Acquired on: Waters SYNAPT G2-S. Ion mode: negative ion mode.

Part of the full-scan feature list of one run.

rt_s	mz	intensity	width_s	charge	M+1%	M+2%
86	673.093	9.5e2	5	-	-	-
86	232.874	5.1e2	12	-	-	-
86	595.083	3.4e2	10	-	-	-
86	367.787	3.1e2	16	-	-	-
86	341.049	2.5e2	8	-	-	-
86	657.104	1.9e2	8	-	-	-
86	429.052	1.7e2	14	-	-	-
87	125.024	2.2e3	8	1	9	-
87	413.109	1.5e3	5	-	-	-
87	173.092	1.4e3	5	-	-	-
87	652.083	1.2e3	5	1	29	-
87	326.051	1.1e3	4	-	-	-
87	429.126	8.0e2	4	-	-	-
87	335.052	7.3e2	5	-	-	-
87	527.093	6.7e2	5	-	-	-
87	338.051	5.9e2	11	-	-	-
87	511.075	5.2e2	8	-	-	-
87	145.050	4.7e2	6	-	-	-
87	323.097	3.6e2	8	-	-	-
87	512.067	2.7e2	7	-	-	-
87	332.839	2.4e2	40	-	-	-
87	218.914	2.1e2	6	-	-	-
87	173.986	1.2e2	6	-	-	-
88	424.037	2.1e3	6	-	-	-
88	263.022	1.5e3	4	-	-	-
88	549.083	6.7e2	9	-	-	-
88	432.124	6.2e2	6	-	-	-
88	179.056	4.0e2	6	-	-	-
88	238.891	3.1e2	14	-	-	-
88	232.027	2.7e2	6	-	-	-
88	436.018	2.7e2	8	-	-	-
88	301.100	2.2e2	13	-	-	-
88	383.026	2.2e2	19	-	-	-
88	187.025	2.2e2	10	-	-	-
90	216.087	2.2e3	6	1	13	-
90	296.080	1.4e3	4	-	-	-
90	116.035	1.2e3	4	-	-	-
90	250.039	9.1e2	6	-	-	-
90	205.071	8.0e2	6	-	-	-
90	170.046	6.4e2	6	-	-	-
90	344.041	4.9e2	8	-	-	-
90	241.083	4.8e2	7	-	-	-
90	340.067	4.4e2	8	-	-	-
90	238.075	3.4e2	6	-	-	-
90	259.092	2.1e2	7	-	-	-
90	383.115	1.9e2	10	-	-	-
90	310.967	1.8e2	9	-	-	-
91	174.076	2.3e3	5	-	-	-
91	548.103	2.1e3	3	-	-	-
91	172.097	5.6e2	7	-	-	-
91	231.991	4.1e2	7	-	-	-
91	287.986	2.5e2	8	-	-	-
92	409.089	2.1e3	3	-	-	-
92	583.057	1.8e3	3	-	-	-
92	171.066	8.6e2	5	-	-	-
92	313.057	8.5e2	4	-	-	-
92	369.141	4.7e2	4	-	-	-
92	201.087	3.0e2	6	-	-	-
92	277.996	2.6e2	7	-	-	-
92	574.148	2.1e2	5	-	-	-
93	454.192	2.3e3	5	1	28	-
93	120.012	1.4e3	4	-	-	-
93	552.160	1.4e3	11	1	19	-
93	265.092	1.3e3	5	-	-	-
93	428.043	7.6e2	20	1	39	-
93	440.082	6.8e2	6	-	-	-
93	195.032	6.5e2	7	-	-	-
93	274.128	5.7e2	5	-	-	-
93	248.023	3.9e2	5	-	-	-
93	262.001	3.8e2	7	-	-	-
93	617.065	3.1e2	11	-	-	-
94	634.070	2.3e3	4	-	-	-
94	673.093	1.5e3	4	1	33	-
94	357.970	1.3e3	3	-	-	-
94	336.041	9.5e2	4	-	-	-
94	186.076	7.9e2	4	-	-	-
94	180.912	5.9e2	17	-	-	-
94	266.034	4.4e2	3	-	-	-
94	519.098	3.7e2	7	-	-	-
94	341.146	3.4e2	9	-	-	-
94	522.043	3.4e2	10	-	-	-
94	203.055	2.3e2	14	-	-	-
94	174.955	2.2e2	13	-	-	-
95	238.021	2.2e3	6	1	16	10
95	540.241	8.8e2	4	-	-	-
95	200.986	5.8e2	6	-	-	-
95	203.997	5.5e2	4	-	-	-
95	293.033	5.3e2	4	-	-	-
95	220.992	5.0e2	13	-	-	-
95	128.071	4.8e2	7	-	-	-
95	691.103	3.7e2	6	-	-	-
95	188.984	3.2e2	7	-	-	-
95	261.007	3.0e2	8	-	-	-
96	258.992	2.2e3	6	-	-	-
96	162.022	1.3e3	4	-	-	-
96	652.081	1.2e3	6	-	-	-
96	172.061	8.2e2	8	-	-	-
96	668.077	2.9e2	11	-	-	-
96	226.035	2.6e2	10	-	-	-
96	616.244	2.3e2	4	-	-	-
